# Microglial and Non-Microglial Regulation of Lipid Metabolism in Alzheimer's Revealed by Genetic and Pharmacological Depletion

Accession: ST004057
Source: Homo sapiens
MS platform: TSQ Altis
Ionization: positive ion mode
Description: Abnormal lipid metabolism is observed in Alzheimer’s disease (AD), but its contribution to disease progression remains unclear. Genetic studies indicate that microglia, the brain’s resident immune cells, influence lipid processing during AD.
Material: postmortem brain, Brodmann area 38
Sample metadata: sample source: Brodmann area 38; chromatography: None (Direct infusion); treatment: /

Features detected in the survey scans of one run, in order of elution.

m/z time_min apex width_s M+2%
638.7 6.01 2.6e5 12 -
910.9 6.03 3.9e5 4 -
684.6 6.03 3.5e5 45 -
703.9 6.03 3.3e5 25 -
910.0 6.03 3.0e5 7 -
700.0 6.03 2.8e5 6 -
622.3 6.04 3.9e5 12 -
866.6 6.04 2.7e5 26 -
730.2 6.05 3.8e5 21 -
706.1 6.05 3.1e5 33 -
663.5 6.05 3.0e5 28 -
604.4 6.05 2.8e5 7 -
707.6 6.07 6.2e5 14 -
603.5 6.07 3.6e5 33 -
665.0 6.07 3.2e5 47 -
995.5 6.07 2.7e5 33 -
625.1 6.08 5.3e5 7 -
905.5 6.08 3.9e5 18 -
636.6 6.08 3.2e5 14 -
605.1 6.08 3.0e5 10 -
899.2 6.08 3.0e5 14 -
779.3 6.09 6.7e5 19 -
698.5 6.09 5.0e5 10 -
750.4 6.09 4.4e5 10 -
650.4 6.09 3.7e5 5 -
700.5 6.09 3.4e5 38 -
689.2 6.09 3.4e5 38 -
675.7 6.09 3.3e5 18 -
631.9 6.09 2.9e5 6 -
972.6 6.11 4.2e5 13 -
645.2 6.11 4.1e5 26 -
772.1 6.11 3.8e5 6 -
629.6 6.11 3.6e5 13 -
697.8 6.11 3.3e5 15 -
600.3 6.11 3.3e5 14 -
876.7 6.11 3.3e5 38 -
880.1 6.11 2.9e5 11 -
638.3 6.11 2.8e5 5 -
720.8 6.11 2.7e5 15 -
701.5 6.11 2.6e5 28 -
750.0 6.12 5.2e5 14 -
908.6 6.12 3.4e5 2 -
727.0 6.12 3.3e5 10 -
910.6 6.12 3.0e5 29 -
891.5 6.12 2.6e5 66 -
651.4 6.13 5.4e5 43 -
722.2 6.13 5.0e5 10 -
826.5 6.13 3.5e5 13 -
625.7 6.13 3.1e5 8 -
745.4 6.13 3.1e5 28 -
863.5 6.13 2.9e5 34 -
633.9 6.15 6.4e5 5 -
846.6 6.15 5.6e5 59 -
913.5 6.15 4.3e5 6 -
639.2 6.15 3.6e5 47 -
843.6 6.15 3.5e5 39 -
717.2 6.15 3.0e5 21 -
944.0 6.15 2.7e5 31 -
667.3 6.16 4.5e5 6 -
856.7 6.16 4.4e5 22 -
666.6 6.16 4.3e5 34 -
652.0 6.16 3.9e5 19 -
962.0 6.16 3.4e5 41 -
965.5 6.16 3.0e5 14 -
633.0 6.16 2.8e5 7 -
762.9 6.16 2.7e5 5 -
624.5 6.16 2.6e5 5 -
850.3 6.16 2.6e5 8 -
742.6 6.17 1.0e6 19 -
859.7 6.17 4.7e5 10 -
918.5 6.17 3.5e5 13 -
730.3 6.17 3.4e5 4 -
924.5 6.17 2.8e5 44 -
613.9 6.17 2.6e5 4 -
950.6 6.17 2.6e5 21 -
935.7 6.17 2.6e5 86 -
864.2 6.17 2.6e5 14 -
915.0 6.19 5.9e5 7 -
804.9 6.19 4.0e5 9 -
861.6 6.19 3.1e5 30 -
710.5 6.20 7.6e5 38 -
746.9 6.20 4.0e5 12 -
943.6 6.20 2.7e5 6 -
637.4 6.21 5.8e5 6 -
830.9 6.21 4.4e5 9 -
638.5 6.21 4.0e5 9 -
773.2 6.21 3.9e5 11 -
959.8 6.21 3.0e5 17 -
873.6 6.21 2.7e5 42 -
649.5 6.21 2.6e5 6 -
998.6 6.21 2.6e5 21 -
671.5 6.23 3.7e5 34 -
886.8 6.23 2.7e5 46 -
654.7 6.24 7.0e5 6 -
967.6 6.24 3.6e5 23 -
698.8 6.24 3.1e5 8 -
656.7 6.24 3.0e5 6 -
717.7 6.24 2.8e5 18 -
614.3 6.24 2.7e5 15 -
778.4 6.25 4.5e5 4 -
917.5 6.25 3.8e5 20 -
662.4 6.25 2.9e5 39 -
635.6 6.25 2.9e5 7 -
828.4 6.27 3.4e5 17 -
984.4 6.27 3.0e5 13 -
920.7 6.27 2.8e5 42 -
928.3 6.27 2.7e5 6 -
889.9 6.27 2.7e5 22 -
613.7 6.27 2.6e5 25 -
704.2 6.28 5.1e5 6 -
711.1 6.28 4.1e5 9 -
625.0 6.28 2.8e5 18 -
991.4 6.28 2.8e5 8 -
669.5 6.29 4.8e5 69 -
640.9 6.29 4.7e5 5 -
854.8 6.29 3.5e5 5 -
659.9 6.29 3.3e5 25 -
634.7 6.29 3.1e5 38 -
990.6 6.29 2.7e5 13 -
747.5 6.31 4.3e5 52 -
609.6 6.31 3.8e5 14 -
877.6 6.31 3.3e5 31 -
634.1 6.31 3.2e5 25 -
716.3 6.31 2.9e5 21 -
723.3 6.32 8.8e5 3 -
609.2 6.32 4.2e5 32 -
638.9 6.32 3.5e5 18 -
689.7 6.32 3.4e5 14 -
664.4 6.32 2.9e5 8 -
829.2 6.32 2.8e5 8 -
745.8 6.32 2.8e5 4 -
643.4 6.32 2.7e5 21 -
676.1 6.32 2.7e5 22 -
951.9 6.32 2.6e5 6 -
868.7 6.33 6.5e5 6 -
902.6 6.33 3.1e5 31 -
637.4 6.33 3.0e5 5 -
908.9 6.33 2.6e5 30 -
749.5 6.35 3.8e5 15 -
890.6 6.35 3.0e5 42 -
703.3 6.35 2.9e5 19 -
661.5 6.35 2.7e5 20 -
960.2 6.36 4.3e5 7 -
714.0 6.36 3.4e5 11 -
854.1 6.36 3.1e5 16 -
898.7 6.36 2.9e5 59 -
644.7 6.36 2.8e5 19 -
959.2 6.36 2.6e5 14 -
744.6 6.37 3.8e5 26 -
664.9 6.37 3.3e5 26 -
642.4 6.37 3.0e5 30 -
729.7 6.37 2.9e5 55 -
750.6 6.39 5.6e5 19 -
625.7 6.39 3.7e5 8 -
755.1 6.39 3.7e5 6 -
601.3 6.39 3.1e5 22 -
610.8 6.39 2.9e5 13 -
627.3 6.39 2.8e5 18 -
909.3 6.39 2.8e5 29 -
648.1 6.39 2.7e5 14 -
700.3 6.40 3.8e5 14 -
686.9 6.40 3.7e5 12 -
678.7 6.40 3.0e5 13 -
857.2 6.40 2.9e5 30 -
618.9 6.40 2.9e5 19 -
825.9 6.40 2.9e5 8 -
874.7 6.40 2.7e5 10 -
866.7 6.40 2.7e5 14 -
658.3 6.40 2.7e5 44 -
906.6 6.40 2.6e5 31 -
653.8 6.41 3.8e5 8 -
858.6 6.41 3.6e5 83 -
640.2 6.41 3.4e5 24 -
715.6 6.41 3.3e5 26 -
720.0 6.41 3.0e5 35 -
616.4 6.41 3.0e5 7 -
831.2 6.41 2.7e5 6 -
935.4 6.41 2.6e5 14 -
676.6 6.43 5.2e5 12 -
652.4 6.43 3.6e5 20 -
617.0 6.43 3.1e5 13 -
883.3 6.44 3.1e5 14 -
889.5 6.44 2.7e5 24 -
871.2 6.44 2.7e5 26 -
623.4 6.45 6.2e5 6 -
771.3 6.45 3.8e5 12 -
862.6 6.45 3.7e5 75 -
772.1 6.45 3.6e5 6 -
721.6 6.45 3.1e5 17 -
673.5 6.45 3.1e5 5 -
649.5 6.45 2.8e5 10 -
636.5 6.45 2.7e5 4 -
908.3 6.45 2.6e5 34 -
899.6 6.47 4.0e5 83 -
605.0 6.47 3.1e5 20 -
863.8 6.48 5.3e5 6 -
674.8 6.48 4.6e5 30 -
824.1 6.48 3.3e5 11 -
656.5 6.48 3.2e5 10 -
916.2 6.48 3.0e5 8 -
719.1 6.48 2.7e5 11 -
865.8 6.48 2.6e5 9 -
619.8 6.48 2.6e5 10 -
750.7 6.49 5.0e5 22 -
640.2 6.49 3.0e5 9 -
934.8 6.49 3.0e5 26 -
665.3 6.49 2.8e5 14 -
856.4 6.49 2.8e5 5 -
633.1 6.49 2.7e5 17 -
899.9 6.51 3.4e5 14 -
731.2 6.52 3.4e5 10 -
698.2 6.52 2.6e5 34 -
663.5 6.52 2.6e5 10 -
621.4 6.53 4.2e5 32 -
631.2 6.53 3.8e5 10 -
940.5 6.53 3.2e5 10 -
807.2 6.53 3.1e5 5 -
942.6 6.53 2.6e5 30 -
716.7 6.55 3.9e5 18 -
705.8 6.55 3.7e5 37 -
630.1 6.55 3.3e5 7 -
743.9 6.55 2.9e5 8 -
896.6 6.55 2.8e5 47 -
958.5 6.55 2.6e5 14 -
777.6 6.56 6.6e5 40 -
688.8 6.56 3.7e5 22 -
830.2 6.56 3.3e5 7 -
727.0 6.56 3.2e5 10 -
922.6 6.56 2.6e5 72 -
693.6 6.57 3.6e5 5 -
963.8 6.57 2.6e5 17 -
943.7 6.60 4.8e5 28 -
724.9 6.60 4.6e5 9 -
913.5 6.60 3.5e5 6 -
917.0 6.60 2.7e5 21 -
778.8 6.61 5.8e5 14 -
881.5 6.61 5.0e5 9 -
751.2 6.61 4.4e5 8 -
671.0 6.61 4.1e5 14 -
705.6 6.61 3.6e5 10 -
601.0 6.61 3.3e5 23 -
689.4 6.61 3.1e5 21 -
664.5 6.61 3.1e5 14 -
885.9 6.61 2.9e5 19 -
879.5 6.61 2.8e5 27 -
747.2 6.63 4.1e5 12 -
746.3 6.63 3.1e5 14 -
897.7 6.63 2.9e5 10 -
701.6 6.63 2.8e5 26 -
854.9 6.63 2.7e5 3 -
674.5 6.64 4.2e5 6 -
699.0 6.64 3.1e5 8 -
662.4 6.64 2.7e5 24 -
845.7 6.65 6.8e5 6 -
659.6 6.65 4.0e5 17 -
660.4 6.65 3.3e5 25 -
688.1 6.65 3.0e5 34 -
616.6 6.65 2.8e5 7 -
920.8 6.65 2.6e5 34 -
778.0 6.68 3.1e5 6 -
659.1 6.68 2.6e5 28 -
607.4 6.69 7.2e5 5 -
826.4 6.69 4.0e5 25 -
880.1 6.69 3.8e5 9 -
631.9 6.69 2.9e5 13 -
972.3 6.71 4.6e5 4 -
971.4 6.71 4.6e5 11 -
721.0 6.71 4.4e5 12 -
719.0 6.71 3.5e5 14 -
836.4 6.71 3.2e5 14 -
609.4 6.71 3.2e5 10 -
725.8 6.71 3.1e5 5 -
616.0 6.71 3.0e5 22 -
603.7 6.71 2.9e5 19 -
917.8 6.71 2.7e5 24 -
624.8 6.71 2.6e5 8 -
745.6 6.72 5.0e5 10 -
691.1 6.72 2.9e5 13 -
646.4 6.73 3.4e5 4 -
858.3 6.73 3.3e5 6 -
716.4 6.73 2.8e5 12 -
824.2 6.75 6.4e5 4 -
756.3 6.75 5.8e5 6 -
616.7 6.75 4.8e5 14 -
960.3 6.75 3.9e5 18 -
617.5 6.75 3.7e5 12 -
733.7 6.75 3.5e5 16 -
661.6 6.75 3.2e5 11 -
846.1 6.75 2.6e5 8 -
669.6 6.76 4.9e5 5 -
977.8 6.76 3.5e5 18 -
692.1 6.77 5.5e5 17 -
676.6 6.77 2.9e5 5 -
648.0 6.77 2.8e5 4 -
638.8 6.79 3.5e5 18 -
699.0 6.79 3.3e5 12 -
703.7 6.79 3.3e5 20 -
731.2 6.79 3.2e5 10 -
926.3 6.79 2.9e5 13 -
637.5 6.80 4.0e5 8 -
711.0 6.80 3.5e5 9 -
857.6 6.80 3.2e5 16 -
988.9 6.81 4.0e5 6 -
773.2 6.81 3.9e5 10 -
653.1 6.81 3.4e5 8 -
730.1 6.81 3.4e5 14 -
674.6 6.83 4.0e5 4 -
726.9 6.83 3.6e5 9 -
675.7 6.83 3.3e5 12 -
864.1 6.83 3.1e5 5 -
823.3 6.83 2.9e5 21 -
867.4 6.84 4.3e5 10 -
712.9 6.84 2.6e5 9 -
724.5 6.85 7.0e5 18 -
745.4 6.85 3.2e5 8 -
653.8 6.85 3.2e5 8 -
631.7 6.88 7.9e5 4 -
854.3 6.92 2.7e5 5 -
852.3 6.95 3.1e5 6 -
640.6 6.95 2.9e5 8 -
